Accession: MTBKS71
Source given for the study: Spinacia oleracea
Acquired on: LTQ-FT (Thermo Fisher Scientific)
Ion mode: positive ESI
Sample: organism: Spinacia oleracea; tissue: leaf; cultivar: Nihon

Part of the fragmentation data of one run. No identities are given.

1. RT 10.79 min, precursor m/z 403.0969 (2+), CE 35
Mass | height
385.0927 | 100
244.0640 | 32
297.1604 | 22
253.4044 | 17
217.2853 | 13
203.3715 | 12
195.1280 | 9
127.1785 | 9
251.7123 | 9
313.1245 | 8

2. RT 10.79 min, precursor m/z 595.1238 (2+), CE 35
Mass | height
434.1522 | 100
383.3113 | 95
577.0661 | 47
397.3619 | 36
382.1995 | 33
421.7593 | 28
176.1319 | 14
420.2503 | 11
566.3707 | 11
180.9402 | 10

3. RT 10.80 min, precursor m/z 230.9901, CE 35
Mass | height
185.1516 | 100
214.0971 | 49
200.2483 | 15
213.1196 | 14
212.1825 | 12
175.0555 | 10
159.1800 | 8
132.0073 | 8
194.2336 | 6
168.8610 | 6

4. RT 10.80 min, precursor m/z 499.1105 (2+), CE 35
Mass | height
307.0524 | 100
367.2808 | 98
471.9333 | 96
567.4730 | 79
382.6744 | 71
297.9275 | 67
242.8038 | 63
473.2416 | 51
489.7884 | 43
480.9323 | 42

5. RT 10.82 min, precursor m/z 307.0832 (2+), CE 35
Mass | height
355.1212 | 100
298.5770 | 94
130.1862 | 91
484.0536 | 62
275.6147 | 47
242.7359 | 33
269.5966 | 32
538.1068 | 16
409.0680 | 15
380.9476 | 7

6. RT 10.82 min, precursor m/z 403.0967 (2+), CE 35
Mass | height
251.6340 | 100
384.2860 | 72
385.0824 | 53
358.6852 | 45
320.3698 | 30
253.0138 | 28
369.4447 | 28
213.7611 | 23
394.4109 | 21
294.9736 | 20

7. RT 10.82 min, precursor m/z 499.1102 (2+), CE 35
Mass | height
187.1796 | 100
809.3176 | 95
241.0834 | 92
325.9214 | 92
376.0522 | 74
370.0370 | 52
470.4511 | 37
481.0578 | 25
300.0538 | 24
309.0425 | 18

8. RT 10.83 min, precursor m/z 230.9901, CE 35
Mass | height
185.1921 | 100
214.1575 | 12
213.1687 | 12
115.0957 | 9
212.2192 | 6
200.2201 | 5
127.1261 | 5
139.0030 | 4
116.1558 | 4
130.1494 | 4

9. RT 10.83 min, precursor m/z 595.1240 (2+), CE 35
Mass | height
434.2685 | 100
382.0746 | 97
383.1619 | 80
397.1550 | 48
466.3541 | 42
292.1922 | 39
236.1668 | 26
422.2178 | 26
308.3827 | 22
195.2255 | 20

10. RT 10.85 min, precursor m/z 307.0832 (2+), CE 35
Mass | height
355.0833 | 100
298.5456 | 95
130.0795 | 81
484.0419 | 56
275.6147 | 52
269.6349 | 37
242.6794 | 29
409.0549 | 14
538.0878 | 13
381.1264 | 4

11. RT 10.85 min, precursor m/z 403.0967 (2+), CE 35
Mass | height
384.9734 | 100
345.2479 | 63
178.4009 | 48
253.1747 | 41
230.9958 | 37
254.2832 | 37
317.0426 | 35
205.3831 | 29
359.4907 | 27
328.7218 | 25

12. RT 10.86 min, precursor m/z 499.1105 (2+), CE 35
Mass | height
489.8371 | 100
490.4599 | 84
456.0356 | 82
481.0103 | 65
307.0664 | 55
283.8262 | 40
423.1264 | 39
241.1442 | 38
454.9898 | 30
369.8414 | 29

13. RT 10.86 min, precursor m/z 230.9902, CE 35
Mass | height
185.1609 | 100
157.1971 | 42
214.1529 | 23
213.0416 | 22
200.1044 | 15
115.1476 | 12
212.2027 | 8
195.1424 | 3
140.1438 | 3
175.0984 | 3

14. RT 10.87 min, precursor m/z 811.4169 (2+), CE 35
Mass | height
736.5380 | 100
680.0355 | 71
666.0604 | 23
737.4139 | 21
1164.4246 | 19
722.5981 | 19
1165.4218 | 19
680.9193 | 16
788.1263 | 15
1221.4460 | 10

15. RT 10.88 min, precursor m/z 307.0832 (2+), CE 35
Mass | height
355.1029 | 100
130.0947 | 87
298.5695 | 84
484.0814 | 53
275.6124 | 42
242.7601 | 35
269.6106 | 34
538.1118 | 14
409.1074 | 14
380.9767 | 6

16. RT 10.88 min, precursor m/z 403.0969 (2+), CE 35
Mass | height
388.0464 | 100
332.2981 | 75
272.9553 | 74
230.0262 | 60
231.1724 | 60
285.1913 | 39
196.3592 | 36
246.1533 | 33
384.2259 | 33
174.0860 | 30

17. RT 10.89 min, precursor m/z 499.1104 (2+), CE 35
Mass | height
434.8909 | 100
480.8414 | 83
370.0893 | 79
241.1448 | 60
490.1739 | 40
307.3384 | 33
413.2389 | 31
264.7632 | 28
409.0793 | 28
282.1575 | 27

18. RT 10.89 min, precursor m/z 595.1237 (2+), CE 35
Mass | height
434.3357 | 100
383.3340 | 78
397.4059 | 40
381.3042 | 24
382.2990 | 23
533.0966 | 21
563.3818 | 20
577.1644 | 19
466.2504 | 13
390.2305 | 11

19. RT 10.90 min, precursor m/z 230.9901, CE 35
Mass | height
185.1349 | 100
214.0714 | 21
213.0182 | 10
157.1096 | 6
183.2080 | 3
175.1928 | 3
149.1849 | 3
187.9255 | 2
158.1221 | 2
173.1296 | 2

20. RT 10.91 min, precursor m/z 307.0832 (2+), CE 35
Mass | height
355.0874 | 100
298.5395 | 92
130.0693 | 82
275.5893 | 48
484.0534 | 48
269.5833 | 28
242.5286 | 27
409.1156 | 13
538.1472 | 12
381.0531 | 6

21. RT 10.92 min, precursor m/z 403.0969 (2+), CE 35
Mass | height
385.3298 | 100
367.5633 | 76
263.3964 | 72
244.2698 | 69
359.0775 | 63
314.9048 | 48
357.2759 | 38
297.1765 | 30
209.1138 | 30
228.2421 | 30

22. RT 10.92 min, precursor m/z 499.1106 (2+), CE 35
Mass | height
370.0754 | 100
241.3197 | 29
352.1654 | 27
468.9477 | 22
480.9690 | 22
808.4616 | 18
664.4136 | 15
489.9431 | 15
188.1256 | 12
187.0288 | 11

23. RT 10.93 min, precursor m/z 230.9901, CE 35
Mass | height
185.1083 | 100
157.1397 | 28
214.1931 | 21
200.1410 | 10
203.1452 | 7
201.9642 | 5
189.0877 | 4
150.9859 | 4
182.7864 | 3
181.1024 | 3

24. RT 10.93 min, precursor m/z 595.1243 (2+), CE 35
Mass | height
434.1709 | 100
383.1229 | 31
563.1896 | 22
382.2958 | 22
397.3463 | 20
222.1983 | 18
288.2617 | 17
422.1841 | 13
365.2469 | 10
466.1815 | 10

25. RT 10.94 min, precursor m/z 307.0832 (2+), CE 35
Mass | height
355.0098 | 100
298.5535 | 94
130.1309 | 90
484.0612 | 54
275.5953 | 52
269.5975 | 37
242.5700 | 28
409.1996 | 16
538.0844 | 13
243.1962 | 8

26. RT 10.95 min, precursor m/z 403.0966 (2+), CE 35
Mass | height
252.2069 | 100
359.1093 | 88
281.8531 | 61
231.1842 | 44
394.0762 | 32
244.1954 | 28
689.0297 | 26
384.9192 | 26
239.9446 | 25
214.4407 | 25

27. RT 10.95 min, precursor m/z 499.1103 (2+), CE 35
Mass | height
370.2902 | 100
481.1833 | 49
241.1394 | 40
237.1364 | 31
681.7665 | 23
183.1474 | 22
480.2734 | 22
353.4807 | 19
290.1157 | 19
187.2308 | 16

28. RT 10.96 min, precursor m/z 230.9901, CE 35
Mass | height
185.0950 | 100
214.0811 | 21
157.0687 | 19
213.2712 | 14
212.2178 | 8
170.9444 | 8
158.0920 | 5
199.2441 | 4
159.0052 | 3
139.9245 | 2

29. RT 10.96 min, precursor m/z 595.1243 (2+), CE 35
Mass | height
434.2567 | 100
577.3204 | 59
383.3990 | 54
397.3797 | 54
570.2266 | 28
190.2529 | 20
466.3594 | 18
382.1902 | 17
420.3760 | 16
563.6897 | 13

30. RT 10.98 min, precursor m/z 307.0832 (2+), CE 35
Mass | height
355.0699 | 100
298.4923 | 98
130.0744 | 93
484.0854 | 60
275.5537 | 58
242.6855 | 33
269.5831 | 32
409.0689 | 14
538.0184 | 13
380.9872 | 8

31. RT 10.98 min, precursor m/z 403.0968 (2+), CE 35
Mass | height
346.9667 | 100
393.8593 | 90
385.1805 | 65
226.6751 | 63
251.8059 | 62
387.1565 | 60
329.0657 | 43
384.3130 | 42
225.1095 | 42
389.0342 | 32

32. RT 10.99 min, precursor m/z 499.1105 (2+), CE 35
Mass | height
370.1971 | 100
241.2582 | 82
567.3999 | 68
481.1912 | 31
245.3606 | 30
458.3322 | 28
411.6970 | 21
463.1889 | 19
395.1927 | 17
180.0487 | 17

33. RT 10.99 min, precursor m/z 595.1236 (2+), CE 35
Mass | height
434.3201 | 100
383.2196 | 86
397.1626 | 56
382.0603 | 47
577.3540 | 32
224.0959 | 31
465.7335 | 22
422.6222 | 17
237.0549 | 15
415.0679 | 13

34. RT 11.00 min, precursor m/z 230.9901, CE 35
Mass | height
185.1406 | 100
214.1352 | 8
202.0894 | 7
184.1497 | 6
213.2502 | 6
157.9339 | 5
188.1752 | 5
148.9002 | 5
116.1385 | 4
171.1458 | 4

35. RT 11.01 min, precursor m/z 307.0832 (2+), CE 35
Mass | height
355.0398 | 100
130.0764 | 97
298.5620 | 89
484.0341 | 60
275.6082 | 49
269.5441 | 35
242.7424 | 33
409.1198 | 13
538.1155 | 13
381.0525 | 8

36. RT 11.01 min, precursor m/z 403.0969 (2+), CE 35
Mass | height
385.1133 | 100
393.6141 | 69
240.1175 | 65
244.2693 | 56
252.0023 | 53
197.9082 | 51
215.1365 | 49
359.2620 | 48
347.0778 | 44
384.0190 | 29

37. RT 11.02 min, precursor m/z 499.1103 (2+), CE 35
Mass | height
241.1724 | 100
352.1348 | 70
481.3098 | 67
370.2022 | 34
305.4441 | 32
423.2718 | 28
467.2604 | 26
484.1424 | 25
809.4578 | 24
462.9864 | 23

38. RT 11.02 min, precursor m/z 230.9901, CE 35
Mass | height
185.1214 | 100
214.0766 | 28
157.1826 | 12
213.1347 | 11
128.9500 | 6
212.1117 | 6
193.9392 | 6
171.1844 | 5
169.9708 | 5
200.0859 | 4

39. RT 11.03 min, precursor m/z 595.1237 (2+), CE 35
Mass | height
434.1848 | 100
383.3696 | 82
397.4765 | 40
382.3275 | 31
579.3474 | 30
563.2014 | 21
365.0545 | 19
277.3669 | 17
278.1156 | 16
421.9899 | 15

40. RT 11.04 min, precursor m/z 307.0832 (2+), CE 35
Mass | height
355.0844 | 100
298.5201 | 87
130.0712 | 87
484.1137 | 58
275.5590 | 52
269.6523 | 34
242.6699 | 28
538.0409 | 15
409.1269 | 13
381.0423 | 7

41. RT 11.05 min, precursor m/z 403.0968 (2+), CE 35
Mass | height
240.2766 | 100
385.2927 | 49
316.2168 | 43
183.3958 | 33
359.1505 | 33
370.9280 | 27
357.2606 | 25
286.3854 | 23
296.7922 | 22
280.7097 | 20

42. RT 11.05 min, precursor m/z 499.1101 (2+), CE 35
Mass | height
369.9958 | 100
241.0228 | 62
480.8748 | 20
490.1100 | 18
307.4138 | 8
439.2129 | 8
352.3112 | 6
199.2096 | 5
228.1622 | 4

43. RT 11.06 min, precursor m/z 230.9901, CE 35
Mass | height
185.1530 | 100
214.0188 | 25
147.0206 | 7
188.0452 | 6
215.1890 | 4
152.0649 | 2
142.1854 | 2
200.2421 | 1

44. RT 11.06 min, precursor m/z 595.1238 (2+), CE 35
Mass | height
383.3451 | 100
577.1600 | 74
434.2265 | 62
382.4273 | 51
465.9258 | 36
351.3507 | 31
422.1592 | 21
578.9362 | 19
354.4086 | 18
181.0602 | 16

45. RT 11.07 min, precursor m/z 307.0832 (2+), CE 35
Mass | height
355.0752 | 100
130.1266 | 82
298.5706 | 82
484.0710 | 54
275.5741 | 42
269.6211 | 37
242.6773 | 30
538.1287 | 15
409.0614 | 11
380.9605 | 5

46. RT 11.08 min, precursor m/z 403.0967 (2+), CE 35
Mass | height
343.0833 | 100
246.1983 | 71
338.6464 | 71
371.3108 | 63
405.0047 | 46
253.1472 | 45
273.0737 | 43
231.0020 | 42
385.0813 | 39
384.2455 | 37

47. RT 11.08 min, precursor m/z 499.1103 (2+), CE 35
Mass | height
370.1869 | 100
241.0311 | 51
481.2771 | 27
484.3511 | 14
480.4928 | 9
231.1004 | 5
352.2127 | 5

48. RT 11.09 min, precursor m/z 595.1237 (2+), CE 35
Mass | height
434.2247 | 100
577.8790 | 30
383.2734 | 28
465.8909 | 22
381.3521 | 20
221.9830 | 16
422.2562 | 13
397.4139 | 11
365.0379 | 11
382.3489 | 11

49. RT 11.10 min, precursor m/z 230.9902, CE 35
Mass | height
185.1799 | 100
214.1845 | 8
203.0909 | 4
181.2346 | 2
157.1304 | 2

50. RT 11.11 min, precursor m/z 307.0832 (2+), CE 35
Mass | height
355.0494 | 100
130.0643 | 95
298.5861 | 91
484.0693 | 53
275.6604 | 51
269.5944 | 37
242.7478 | 37
538.0480 | 17
409.1322 | 14
381.0427 | 7

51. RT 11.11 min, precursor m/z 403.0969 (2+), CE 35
Mass | height
240.2455 | 100
367.2902 | 99
385.1144 | 87
191.1035 | 50
297.2983 | 42
329.0338 | 35
202.7902 | 32
252.1569 | 26
199.1122 | 26
375.1095 | 25

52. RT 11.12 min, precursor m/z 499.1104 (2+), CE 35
Mass | height
370.1082 | 100
241.0283 | 85
781.6724 | 20
185.2486 | 19
337.1855 | 18
306.8875 | 15
284.2601 | 12
231.1880 | 11
471.2202 | 11
353.2337 | 10

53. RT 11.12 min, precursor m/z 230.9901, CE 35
Mass | height
185.1685 | 100
214.0652 | 12
213.1793 | 8
198.8953 | 4
97.0105 | 3
194.2241 | 3
159.1462 | 3
171.0643 | 2
175.0358 | 2
212.2184 | 2

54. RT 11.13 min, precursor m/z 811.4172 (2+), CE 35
Mass | height
736.5739 | 100
680.4375 | 41
679.7108 | 34
666.1671 | 24
722.6464 | 20
788.1339 | 18
1164.5035 | 17
737.4611 | 16
1165.5094 | 16
1222.4822 | 9

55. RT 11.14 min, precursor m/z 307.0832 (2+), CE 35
Mass | height
355.0568 | 100
130.1159 | 90
298.6233 | 85
484.0982 | 51
275.6108 | 43
242.6754 | 32
269.6489 | 32
538.0740 | 14
409.1317 | 10
380.9698 | 6

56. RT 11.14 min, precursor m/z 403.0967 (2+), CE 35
Mass | height
385.0671 | 100
241.2666 | 73
229.3473 | 52
321.2450 | 22
386.2521 | 19
230.9170 | 15
282.0079 | 12
358.6571 | 12
371.4231 | 11
154.0386 | 10

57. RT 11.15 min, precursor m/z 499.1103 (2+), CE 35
Mass | height
241.1942 | 100
481.1197 | 42
370.1772 | 15
681.2839 | 12
352.3716 | 10
195.2115 | 10
177.8539 | 7
364.8056 | 6
411.2173 | 6
349.8664 | 5

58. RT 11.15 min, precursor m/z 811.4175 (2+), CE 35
Mass | height
736.5664 | 100
680.0576 | 73
1164.4841 | 19
722.6084 | 19
1165.5135 | 17
666.5100 | 16
737.4117 | 16
788.1050 | 16
1221.5198 | 11
1065.4110 | 11

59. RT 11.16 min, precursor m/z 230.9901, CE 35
Mass | height
185.1489 | 100
214.2001 | 7
189.9297 | 6
213.1084 | 5
186.9761 | 3
198.7624 | 3
184.1853 | 2
171.0564 | 2
158.9648 | 2
152.0807 | 2

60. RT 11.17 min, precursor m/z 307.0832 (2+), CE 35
Mass | height
355.0771 | 100
130.0664 | 91
298.6020 | 78
484.0444 | 56
275.6443 | 46
269.5764 | 34
242.6431 | 27
409.0984 | 18
538.1223 | 17
381.0307 | 8

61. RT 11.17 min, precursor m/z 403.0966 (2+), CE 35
Mass | height
384.4746 | 100
385.1765 | 86
240.2463 | 56
252.3020 | 51
385.9701 | 44
206.2603 | 21
242.1747 | 20
289.2057 | 19
181.2677 | 16
270.3269 | 14

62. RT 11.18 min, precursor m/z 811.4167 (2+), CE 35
Mass | height
737.0516 | 100
680.1134 | 83
736.2993 | 54
722.8130 | 28
666.1645 | 26
1165.5071 | 23
1164.5363 | 22
788.1492 | 19
680.9662 | 16
1222.4084 | 11

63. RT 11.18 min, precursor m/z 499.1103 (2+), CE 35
Mass | height
370.2021 | 100
481.1482 | 35
241.1201 | 34
298.5210 | 24
311.4787 | 18
419.2486 | 12
480.4663 | 12
410.8647 | 12
253.5468 | 12
584.1124 | 11

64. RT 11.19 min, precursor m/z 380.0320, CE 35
Mass | height
311.9581 | 100
311.2079 | 54
309.9971 | 10

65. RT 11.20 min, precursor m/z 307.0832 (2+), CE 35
Mass | height
355.0300 | 100
130.0690 | 93
298.6035 | 83
484.1555 | 52
275.6122 | 46
269.5896 | 29
242.5349 | 27
538.0508 | 14
409.1498 | 12
381.0773 | 6

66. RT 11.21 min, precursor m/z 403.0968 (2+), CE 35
Mass | height
384.9412 | 100
360.4061 | 55
240.2553 | 54
157.0584 | 46
229.1766 | 40
153.2886 | 38
385.6197 | 36
307.5298 | 29
195.2188 | 26
316.1129 | 24

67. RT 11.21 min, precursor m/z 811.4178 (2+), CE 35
Mass | height
736.5881 | 100
680.3425 | 38
679.7386 | 33
1164.4528 | 19
722.6387 | 18
737.4705 | 17
1165.4470 | 16
666.4708 | 15
788.4960 | 15
681.0054 | 13

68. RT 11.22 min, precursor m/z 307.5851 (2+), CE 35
Mass | height
298.6415 | 100
355.0839 | 97
130.1671 | 91
484.1056 | 60
275.6578 | 56
269.6609 | 38
242.6915 | 32
409.0867 | 14
356.0820 | 11
538.1174 | 10

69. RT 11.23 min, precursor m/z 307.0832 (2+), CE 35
Mass | height
355.0749 | 100
130.1187 | 91
298.5731 | 79
484.0890 | 56
275.5905 | 46
269.6655 | 34
242.5731 | 24
538.0357 | 14
409.0658 | 11
380.9985 | 7

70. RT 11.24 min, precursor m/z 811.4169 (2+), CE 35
Mass | height
736.6154 | 100
680.4409 | 46
679.7762 | 30
737.4512 | 21
1165.4568 | 19
666.1110 | 18
788.2537 | 16
1164.4487 | 16
722.9810 | 15
1222.4824 | 11

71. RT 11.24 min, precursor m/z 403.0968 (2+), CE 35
Mass | height
385.0740 | 100
203.6142 | 29
194.9227 | 28
321.4203 | 24
148.4004 | 20
281.9671 | 18
357.2397 | 15
213.4245 | 14
211.0704 | 12
538.1793 | 10

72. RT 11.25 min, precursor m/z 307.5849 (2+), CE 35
Mass | height
355.0934 | 100
130.1025 | 96
298.5446 | 76
484.0451 | 59
275.6576 | 51
269.7091 | 41
242.7074 | 35
299.1623 | 19
538.2117 | 16
409.1294 | 14

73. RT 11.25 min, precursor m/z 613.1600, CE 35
Mass | height
355.1027 | 100
484.0427 | 70
595.1011 | 22
409.1590 | 8
466.1838 | 7
537.9783 | 5
548.8333 | 3
451.2427 | 2
450.2459 | 2
211.0499 | 2

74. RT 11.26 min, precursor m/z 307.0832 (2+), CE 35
Mass | height
130.1782 | 100
355.0840 | 98
298.5452 | 93
275.5815 | 59
484.0203 | 54
269.6322 | 36
242.7121 | 32
538.0806 | 15
409.1188 | 14
381.0886 | 7

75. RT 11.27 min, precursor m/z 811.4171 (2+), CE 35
Mass | height
680.0609 | 100
736.2895 | 86
736.9797 | 85
666.0464 | 33
722.6533 | 29
1164.4321 | 28
1165.4333 | 20
680.9805 | 17
1221.4565 | 15
787.8325 | 15

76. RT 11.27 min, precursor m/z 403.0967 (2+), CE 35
Mass | height
240.3137 | 100
231.2411 | 85
241.0248 | 78
357.0360 | 67
627.1761 | 57
385.2132 | 55
320.4490 | 35
252.1652 | 29
246.1329 | 25
218.9603 | 23

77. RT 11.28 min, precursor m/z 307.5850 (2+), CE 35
Mass | height
130.1601 | 100
355.0785 | 97
298.5106 | 82
484.0385 | 59
275.6602 | 53
242.7605 | 36
269.7074 | 34
299.1796 | 14
538.1816 | 11
409.0661 | 11

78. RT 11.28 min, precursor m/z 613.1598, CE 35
Mass | height
355.1344 | 100
484.0665 | 67
595.1884 | 19
466.0243 | 9
409.0860 | 5
548.7014 | 4
538.0893 | 3
451.2662 | 2
231.0911 | 2
400.2920 | 2

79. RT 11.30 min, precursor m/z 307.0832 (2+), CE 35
Mass | height
355.0721 | 100
298.5063 | 90
130.1026 | 89
484.0729 | 53
275.5696 | 44
269.6305 | 32
242.5847 | 27
538.1834 | 15
409.0832 | 12
381.0783 | 7

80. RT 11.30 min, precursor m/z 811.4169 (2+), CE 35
Mass | height
736.5979 | 100
680.0447 | 60
666.0367 | 24
737.5128 | 19
723.0128 | 17
1164.4377 | 16
1165.4229 | 16
680.8243 | 14
787.9556 | 13
1222.4910 | 8

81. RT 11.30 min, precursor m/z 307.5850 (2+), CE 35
Mass | height
355.0594 | 100
298.6378 | 92
130.0687 | 92
484.0768 | 57
275.7196 | 47
269.7122 | 38
242.7208 | 38
356.0530 | 14
538.0807 | 12
485.1322 | 10

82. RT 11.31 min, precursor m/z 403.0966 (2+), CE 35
Mass | height
385.2397 | 100
394.0379 | 66
191.2551 | 40
194.8578 | 40
239.9664 | 34
371.0006 | 28
281.9144 | 22
115.8684 | 22
188.0230 | 20
386.3987 | 20

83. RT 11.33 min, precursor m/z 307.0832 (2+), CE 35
Mass | height
355.0538 | 100
298.6102 | 95
130.0767 | 92
484.0705 | 56
275.5723 | 53
269.6706 | 41
242.5979 | 29
409.1209 | 15
538.1375 | 14
381.0531 | 6

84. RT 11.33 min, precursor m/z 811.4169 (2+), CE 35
Mass | height
736.6948 | 100
680.1122 | 72
666.0850 | 26
737.4299 | 26
680.9224 | 21
722.6984 | 19
1165.4270 | 19
1164.5022 | 18
788.2269 | 15
1221.5181 | 9

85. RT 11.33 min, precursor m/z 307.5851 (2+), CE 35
Mass | height
355.1158 | 100
130.1199 | 100
298.6542 | 86
484.0269 | 56
275.6999 | 54
269.7445 | 44
242.6956 | 32
538.1207 | 15
485.1628 | 11
356.1375 | 10

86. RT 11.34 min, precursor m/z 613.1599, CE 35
Mass | height
355.0605 | 100
484.0340 | 60
595.1711 | 19
466.1810 | 7
409.0660 | 7
538.1550 | 3
451.1799 | 3
449.9807 | 2
400.3137 | 2
231.0691 | 2

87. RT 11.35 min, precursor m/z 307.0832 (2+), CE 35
Mass | height
355.0509 | 100
298.5813 | 88
130.1458 | 85
484.1405 | 53
275.6248 | 44
269.6400 | 31
242.5704 | 23
409.0744 | 13
538.1839 | 12
381.0551 | 7

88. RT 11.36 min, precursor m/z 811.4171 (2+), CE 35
Mass | height
736.6783 | 100
680.1601 | 66
737.4809 | 26
666.1375 | 22
1165.4036 | 21
681.0069 | 17
722.7907 | 16
1066.3738 | 12
1164.4431 | 12
788.2372 | 11

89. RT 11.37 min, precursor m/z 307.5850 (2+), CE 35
Mass | height
130.0918 | 100
355.1112 | 95
298.5384 | 80
275.7196 | 61
484.0390 | 59
269.7307 | 38
242.7390 | 31
299.2129 | 16
356.0925 | 15
538.0458 | 13

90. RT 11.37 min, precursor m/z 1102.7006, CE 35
Mass | height
666.2983 | 100
665.2242 | 68
1084.5400 | 52
1044.2622 | 44
648.2603 | 31
486.2137 | 28
647.1954 | 26
485.3364 | 21
487.2914 | 13
504.2375 | 11

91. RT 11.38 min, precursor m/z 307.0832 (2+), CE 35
Mass | height
298.5530 | 100
355.0747 | 98
130.1109 | 88
275.5990 | 55
484.0668 | 52
269.6234 | 38
242.5034 | 27
409.1115 | 15
538.0681 | 15
381.0759 | 6

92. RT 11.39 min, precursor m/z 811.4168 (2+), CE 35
Mass | height
736.5438 | 100
680.0287 | 62
1164.4048 | 20
722.6385 | 17
666.4915 | 15
737.4163 | 15
1165.4624 | 14
788.5375 | 12
680.9786 | 12
665.8046 | 11

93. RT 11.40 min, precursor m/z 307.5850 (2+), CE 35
Mass | height
298.6619 | 100
355.0751 | 100
130.1527 | 93
275.6902 | 58
484.0553 | 53
242.7618 | 29
269.5673 | 27
356.1763 | 15
538.0278 | 14
409.1025 | 11

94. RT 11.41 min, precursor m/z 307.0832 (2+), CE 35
Mass | height
355.0918 | 100
130.0973 | 89
298.5602 | 83
275.6026 | 55
484.0039 | 52
269.6715 | 42
242.5432 | 27
538.0372 | 15
409.1176 | 14
243.1679 | 6

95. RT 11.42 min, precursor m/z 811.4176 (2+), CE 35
Mass | height
736.9674 | 100
680.4588 | 68
736.2570 | 58
679.7427 | 46
1164.4937 | 30
722.7320 | 28
1165.4952 | 26
788.1142 | 23
666.4669 | 20
665.7883 | 17

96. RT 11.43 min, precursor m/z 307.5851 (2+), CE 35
Mass | height
298.6838 | 100
130.0793 | 96
355.0178 | 95
275.7169 | 58
484.0727 | 54
269.5482 | 36
242.7059 | 35
538.0613 | 17
244.0703 | 11
409.1228 | 11

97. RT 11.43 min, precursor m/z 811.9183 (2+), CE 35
Mass | height
736.7059 | 100
737.4661 | 63
680.1277 | 61
680.9187 | 49
1165.4572 | 29
722.9816 | 27
666.1776 | 21
1166.4867 | 15
1164.4773 | 12
788.2458 | 12

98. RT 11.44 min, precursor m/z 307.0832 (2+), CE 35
Mass | height
355.1117 | 100
130.0878 | 85
298.5591 | 84
484.1160 | 52
242.6713 | 40
275.5397 | 39
269.6263 | 33
409.0505 | 18
538.1725 | 12
381.0175 | 8

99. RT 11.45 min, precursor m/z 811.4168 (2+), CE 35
Mass | height
736.6657 | 100
680.1633 | 71
737.3710 | 35
1165.4366 | 28
666.1000 | 27
680.8177 | 20
788.2853 | 18
1164.4594 | 15
728.0942 | 13
722.6567 | 12

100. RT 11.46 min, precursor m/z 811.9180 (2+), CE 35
Mass | height
736.9623 | 100
680.2023 | 40
680.9531 | 23
1165.4166 | 16
666.2007 | 14
722.7592 | 13
788.6028 | 12
737.9276 | 10
666.9724 | 10
1222.4653 | 9
